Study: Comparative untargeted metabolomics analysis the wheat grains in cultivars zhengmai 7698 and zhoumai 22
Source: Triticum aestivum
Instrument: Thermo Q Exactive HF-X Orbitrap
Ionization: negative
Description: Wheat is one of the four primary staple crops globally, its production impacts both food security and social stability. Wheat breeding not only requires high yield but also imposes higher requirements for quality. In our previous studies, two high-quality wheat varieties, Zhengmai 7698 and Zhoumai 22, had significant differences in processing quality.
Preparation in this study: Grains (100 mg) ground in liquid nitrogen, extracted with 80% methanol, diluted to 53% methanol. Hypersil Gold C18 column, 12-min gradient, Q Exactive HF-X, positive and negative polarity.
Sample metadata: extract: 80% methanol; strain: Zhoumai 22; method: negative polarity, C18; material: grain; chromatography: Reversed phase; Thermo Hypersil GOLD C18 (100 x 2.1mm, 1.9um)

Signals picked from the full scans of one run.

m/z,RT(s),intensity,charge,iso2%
134.0602,307,4.2e6,-,-
353.0992,307,4.2e6,1,-
373.1145,307,3.5e6,-,-
347.0964,307,3.2e6,-,-
535.1672,307,2.8e6,1,-
493.0641,307,2.8e6,-,-
279.1351,307,2.3e6,-,-
162.0553,307,1.6e6,-,-
192.0662,307,1.5e6,-,-
139.0027,307,1.5e6,-,-
296.0155,307,1.5e6,-,-
202.1081,307,1.5e6,-,-
233.1030,307,5.7e6,-,-
211.0610,307,5.1e6,1,-
651.2157,307,4.4e6,1,-
381.2146,307,3.7e6,1,-
289.1309,307,3.3e6,-,-
379.1614,307,3.0e6,-,-
189.0763,307,2.7e6,-,-
291.1465,307,2.2e6,-,-
637.1996,307,1.7e6,1,-
490.1576,307,1.7e6,-,-
119.0491,307,1.5e6,-,-
195.0297,307,1.4e6,-,-
483.1540,307,1.4e6,-,-
379.1252,308,5.4e6,1,-
621.2044,308,3.7e6,1,-
187.0607,308,2.6e6,-,-
716.3235,308,1.8e6,-,-
254.0648,308,1.6e6,-,-
217.1191,308,1.4e6,-,-
488.1414,309,8.5e6,1,-
311.0809,309,5.7e6,1,-
232.0826,309,4.3e6,-,-
248.9605,309,2.4e6,-,-
323.0986,309,2.2e6,-,-
289.1198,309,2.1e6,-,-
258.0985,309,1.9e6,-,-
289.0722,309,1.4e6,-,-
241.0718,309,7.1e6,1,-
507.1721,309,4.0e6,1,-
319.1411,309,3.1e6,-,-
321.1566,309,2.9e6,-,-
307.1303,309,2.1e6,-,-
640.1119,309,1.9e6,-,-
526.1182,309,1.9e6,-,-
487.1463,309,1.8e6,-,-
252.0127,309,1.4e6,-,-
108.0444,309,1.4e6,-,-
361.1142,309,1.3e6,-,-
141.0184,309,1.3e6,-,-
134.0238,310,6.5e6,-,-
474.1196,310,3.5e6,-,-
801.2472,310,2.9e6,1,-
134.0462,310,2.8e6,-,-
149.0236,310,2.0e6,-,-
423.0916,310,2.0e6,-,-
201.1241,310,1.8e6,-,-
463.1825,310,1.5e6,-,-
411.1516,310,1.3e6,-,-
227.1400,311,5.1e6,1,-
187.1083,311,3.5e6,-,-
259.1301,311,2.3e6,-,-
283.0496,311,2.0e6,-,-
352.1042,311,1.7e6,-,-
136.0394,311,1.7e6,-,-
407.0452,311,1.6e6,-,-
342.0874,311,1.5e6,-,-
371.1349,311,1.5e6,-,-
382.0750,311,1.5e6,-,-
291.0991,311,1.4e6,-,-
360.0936,312,8.5e6,1,-
409.0768,312,2.9e6,-,-
463.1282,312,1.6e6,-,-
210.0405,312,5.1e6,-,-
457.1719,312,4.5e6,-,-
472.1034,312,3.7e6,1,-
730.2090,312,2.9e6,1,-
518.1575,312,2.9e6,-,-
261.1345,312,2.2e6,-,-
565.1291,312,1.6e6,-,-
339.0576,313,7.3e6,1,-
351.1199,313,7.1e6,1,-
357.1195,313,5.0e6,-,-
293.1244,313,4.9e6,-,-
333.0407,313,4.5e6,-,-
597.2199,313,3.3e6,1,-
725.1940,313,3.2e6,1,-
557.2091,313,2.9e6,-,-
392.1497,313,2.8e6,-,-
549.2557,313,2.3e6,-,-
459.1881,313,2.3e6,-,-
259.1189,313,2.1e6,-,-
327.1084,313,1.9e6,-,-
451.0863,313,1.8e6,-,-
609.1466,313,1.8e6,-,-
209.0453,313,1.6e6,-,-
409.1361,313,1.4e6,-,-
501.1618,313,1.3e6,-,-
152.0345,313,1.3e6,-,-
305.1613,313,7.4e6,1,-
261.0414,313,6.1e6,-,-
335.1726,313,5.5e6,-,-
181.0500,313,4.7e6,-,-
285.1458,313,4.6e6,-,-
130.0652,313,4.0e6,-,-
491.1245,313,3.5e6,-,-
381.0807,313,3.4e6,-,-
475.1459,313,3.2e6,-,-
199.0608,313,3.1e6,-,-
565.1934,313,3.0e6,-,-
381.1771,313,3.0e6,-,-
881.2996,313,2.9e6,1,-
227.1035,313,2.8e6,-,-
134.0363,313,2.6e6,-,-
665.1576,313,2.3e6,-,-
255.0873,313,2.3e6,-,-
595.2616,313,2.2e6,-,-
463.1457,313,2.2e6,-,-
485.0923,313,2.1e6,-,-
196.0247,313,2.1e6,-,-
207.0658,313,2.0e6,-,-
263.0388,313,2.0e6,-,-
723.2109,313,1.9e6,-,-
229.1556,313,1.9e6,-,-
721.2194,313,1.9e6,-,-
649.2087,313,1.9e6,-,-
337.1507,313,1.8e6,-,-
711.2624,313,1.7e6,-,-
249.0618,313,1.4e6,-,-
217.0130,313,1.3e6,-,-
534.1468,314,8.9e6,1,-
217.1079,314,7.7e6,-,-
451.1371,314,5.2e6,1,-
469.0966,314,3.8e6,-,-
204.0796,314,3.3e6,-,-
583.2047,314,3.2e6,-,-
503.1411,314,2.8e6,-,-
159.0919,314,2.5e6,-,-
177.0551,314,2.1e6,-,-
135.0053,314,2.0e6,-,-
157.0763,314,1.9e6,-,-
186.0556,314,1.7e6,-,-
539.1652,314,1.7e6,-,-
709.2237,314,1.6e6,-,-
431.1218,314,1.5e6,-,-
221.0929,314,1.5e6,-,-
679.2103,314,1.5e6,-,-
297.0981,314,1.4e6,-,-
394.1717,314,1.4e6,-,-
626.1732,314,1.3e6,-,-
487.1130,314,1.3e6,-,-
423.1513,314,9.5e6,1,-
171.0114,314,6.0e6,-,-
695.2678,314,5.8e6,1,-
549.1828,314,4.0e6,-,-
249.0881,314,3.9e6,-,-
293.0524,314,3.0e6,-,-
527.1544,314,2.4e6,-,-
251.0926,314,2.1e6,-,-
191.0127,314,2.1e6,-,-
249.0195,314,1.9e6,-,-
199.0020,314,1.8e6,-,-
287.0353,314,1.6e6,-,-
162.0314,314,1.4e6,-,-
605.2719,314,1.4e6,-,-
559.1674,315,9.2e6,1,-
445.1356,315,9.1e6,1,-
447.1874,315,7.9e6,1,-
243.0510,315,6.9e6,-,-
175.0605,315,4.5e6,-,-
219.1235,315,3.9e6,-,-
551.1778,315,3.1e6,1,-
381.0952,315,2.6e6,-,-
419.1562,315,2.3e6,-,-
499.1445,315,2.0e6,-,-
224.0541,315,1.9e6,-,-
451.2564,315,1.8e6,-,-
463.0924,315,1.8e6,-,-
333.1920,315,1.6e6,-,-
265.0359,315,1.5e6,-,-
524.1992,315,1.5e6,-,-
315.1454,315,1.5e6,-,-
222.9832,315,1.4e6,-,-
737.2148,315,1.4e6,-,-
321.1012,315,1.4e6,-,-
221.6104,315,1.4e6,-,-
513.1823,315,1.3e6,-,-
617.1943,315,1.3e6,-,-
450.1260,315,1.3e6,-,-
116.0706,316,5.4e6,-,-
144.0657,316,4.6e6,-,-
585.1827,316,3.4e6,-,-
305.0702,316,2.8e6,-,-
345.1174,316,2.3e6,-,-
669.2619,316,2.1e6,-,-
433.1729,316,1.4e6,-,-
461.1671,316,1.3e6,-,-
491.1786,316,8.1e6,1,-
547.1673,316,8.0e6,1,-
467.1593,316,4.1e6,-,-
449.1455,316,3.0e6,-,-
301.1297,316,2.7e6,-,-
215.0922,316,2.4e6,-,-
157.0498,316,2.1e6,-,-
190.0500,316,1.9e6,-,-
249.0405,316,1.8e6,-,-
451.2195,316,1.7e6,-,-
405.1771,316,1.3e6,-,-
405.1017,316,1.3e6,-,-
293.1006,317,6.2e6,-,-
525.1615,317,6.0e6,1,-
452.2196,317,5.6e6,1,-
557.1494,317,3.0e6,-,-
400.1247,317,2.8e6,-,-
167.0316,317,2.0e6,-,-
333.1570,317,2.0e6,-,-
482.2301,317,1.7e6,-,-
171.0656,317,1.6e6,-,-
479.1230,317,1.6e6,-,-
163.0009,317,1.4e6,-,-
495.1517,317,1.4e6,-,-
246.0984,317,1.3e6,-,-
317.1254,317,1.3e6,-,-
553.1922,317,1.3e6,-,-
265.0718,317,5.2e6,1,-
303.1460,317,4.8e6,-,-
591.2662,317,2.5e6,-,-
200.9974,317,2.4e6,-,-
190.0545,317,1.7e6,-,-
635.2556,317,1.6e6,-,-
567.1725,318,7.8e6,1,-
289.1659,318,3.6e6,-,-
789.2132,318,3.0e6,1,-
477.1616,318,2.7e6,-,-
123.0077,318,2.4e6,-,-
755.1792,318,2.0e6,-,-
123.0315,318,1.7e6,-,-
403.1254,318,1.4e6,-,-
325.0939,319,5.0e6,-,-
503.1788,319,4.4e6,-,-
585.1226,319,3.2e6,1,-
495.1182,319,2.8e6,-,-
207.1023,319,2.5e6,-,-
182.0453,319,2.2e6,-,-
739.2115,319,2.0e6,-,-
166.9953,319,1.7e6,-,-
621.1003,319,1.6e6,-,-
909.2659,319,1.5e6,-,-
1149.2706,319,1.5e6,-,-
353.0668,319,1.5e6,-,-
514.1826,319,1.4e6,-,-
250.0334,319,1.4e6,-,-
549.1623,319,1.4e6,-,-
857.2004,319,1.3e6,-,-
489.1976,319,1.3e6,-,-
152.0107,319,1.3e6,-,-
423.0909,319,1.3e6,-,-
901.2397,319,1.3e6,-,-
485.2036,319,7.1e6,1,-
355.1038,319,6.3e6,1,-
387.1663,319,5.7e6,1,-
713.1735,319,4.5e6,1,-
699.1166,319,4.0e6,1,-
117.0546,319,3.3e6,-,-
167.0346,319,2.7e6,-,-
562.8987,319,2.1e6,2,-
661.1399,319,2.0e6,-,-
1127.2871,319,1.7e6,-,-
691.1501,319,1.5e6,-,-
369.1210,319,1.5e6,-,-
177.0914,319,1.5e6,-,-
443.0994,319,1.3e6,-,-
435.0912,320,5.8e6,1,-
244.0285,320,5.7e6,-,-
277.1228,320,3.7e6,-,-
254.0647,320,2.9e6,-,-
162.9817,320,2.6e6,-,-
165.0550,320,2.5e6,-,-
633.2052,320,2.3e6,-,-
337.0912,320,2.1e6,-,-
196.9837,320,2.0e6,-,-
158.9865,320,2.0e6,-,-
232.1189,320,1.9e6,-,-
201.0764,320,1.8e6,-,-
481.0968,320,1.7e6,-,-
225.1130,320,1.4e6,-,-
363.1204,320,1.3e6,-,-
443.1199,320,8.3e6,1,-
364.1615,320,6.4e6,-,-
239.0560,320,4.6e6,-,-
161.0811,320,4.2e6,-,-
395.0633,320,2.8e6,-,-
887.2848,320,2.7e6,1,-
135.0441,320,2.1e6,-,-
727.2465,320,2.0e6,-,-
118.9915,320,1.7e6,-,-
235.0039,320,1.6e6,-,-
743.2781,320,1.6e6,-,-
450.1023,320,1.5e6,-,-
214.0717,320,1.4e6,-,-
275.1042,320,1.4e6,-,-
639.1929,320,1.3e6,-,-
529.1551,320,1.3e6,-,-
389.1821,321,8.1e6,1,-
545.1306,321,6.4e6,1,-
591.1940,321,4.5e6,1,-
627.1550,321,2.5e6,-,-
577.2154,321,2.3e6,-,-
837.1859,321,2.0e6,-,-
211.0972,321,2.0e6,-,-
617.2259,321,1.9e6,-,-
285.1348,321,1.8e6,-,-
523.1462,321,1.5e6,-,-
697.2355,321,1.4e6,-,-
657.1655,321,1.4e6,-,-
259.1301,322,3.2e6,-,-
177.0191,322,3.2e6,-,-
553.1565,322,2.3e6,-,-
300.1089,322,2.3e6,-,-
261.0883,322,1.8e6,-,-
423.2499,322,1.3e6,-,-
183.0657,322,9.2e6,-,-
387.1303,322,8.6e6,1,12
477.1044,322,6.3e6,1,-
857.2735,322,5.9e6,1,-
253.1082,322,5.2e6,-,-
148.0759,322,4.6e6,-,-
195.0658,322,4.5e6,-,-
381.1407,322,4.3e6,-,-
485.1792,322,4.1e6,-,-
466.2351,322,3.6e6,-,-
556.1949,322,3.5e6,-,-
225.0767,322,3.5e6,-,-
539.1772,322,3.4e6,-,-
519.2088,322,2.3e6,-,-
509.1669,322,2.3e6,-,-
251.0536,322,2.2e6,-,-
496.2458,322,2.1e6,-,-
707.2578,322,2.0e6,-,-
405.2392,322,2.0e6,-,-
507.1519,322,1.6e6,-,-
511.1097,322,1.6e6,-,-
567.0951,322,1.4e6,-,-
402.0870,322,1.3e6,-,-
603.1705,323,8.1e6,1,-
533.1877,323,7.4e6,1,-
332.1255,323,7.4e6,1,-
455.1177,323,6.5e6,1,-
209.0036,323,5.9e6,-,-
342.1199,323,5.5e6,-,-
329.1397,323,4.3e6,-,-
457.1362,323,4.0e6,-,-
499.1076,323,4.0e6,-,-
473.1669,323,3.2e6,-,-
179.0346,323,3.1e6,-,-
465.1438,323,2.5e6,-,-
827.2639,323,2.4e6,-,-
601.1781,323,2.1e6,-,-
281.0667,323,2.1e6,-,-
216.9928,323,2.0e6,-,-
120.9896,323,1.9e6,-,-
469.1174,323,1.8e6,-,-
447.1502,323,1.4e6,-,-
135.0078,323,1.4e6,-,-
389.2448,323,1.3e6,-,-
671.1583,323,1.3e6,-,-
407.1928,323,1.3e6,-,-
459.1513,323,6.5e6,1,-
627.2303,323,3.4e6,1,-
468.1508,323,2.9e6,-,-
186.9819,323,2.7e6,-,-
363.0759,323,2.2e6,-,-
354.1076,323,2.1e6,-,-
109.0284,323,1.8e6,-,-
257.1032,323,1.4e6,-,-
871.2896,323,1.3e6,-,-
649.2124,324,6.6e6,1,-
633.1806,324,6.5e6,1,-
484.1829,324,3.7e6,-,-
417.1777,324,3.1e6,-,-
145.0072,324,2.1e6,-,-
530.1884,324,2.1e6,-,-
322.0934,324,1.7e6,-,-
637.2144,324,1.6e6,-,-
243.1715,324,1.3e6,-,-
194.9880,324,6.6e6,-,-
345.1173,324,4.0e6,-,-
539.1412,324,3.8e6,-,-
979.3100,324,2.8e6,1,-
547.2403,324,2.7e6,-,-
669.2612,324,2.4e6,-,-
459.1114,324,2.1e6,-,-
419.1350,324,1.6e6,-,-
219.0083,324,1.3e6,-,-
551.2143,325,8.1e6,1,-
211.0245,325,6.1e6,-,-
255.1239,325,5.3e6,-,-
609.1818,325,3.4e6,-,-
607.2032,325,2.2e6,-,-
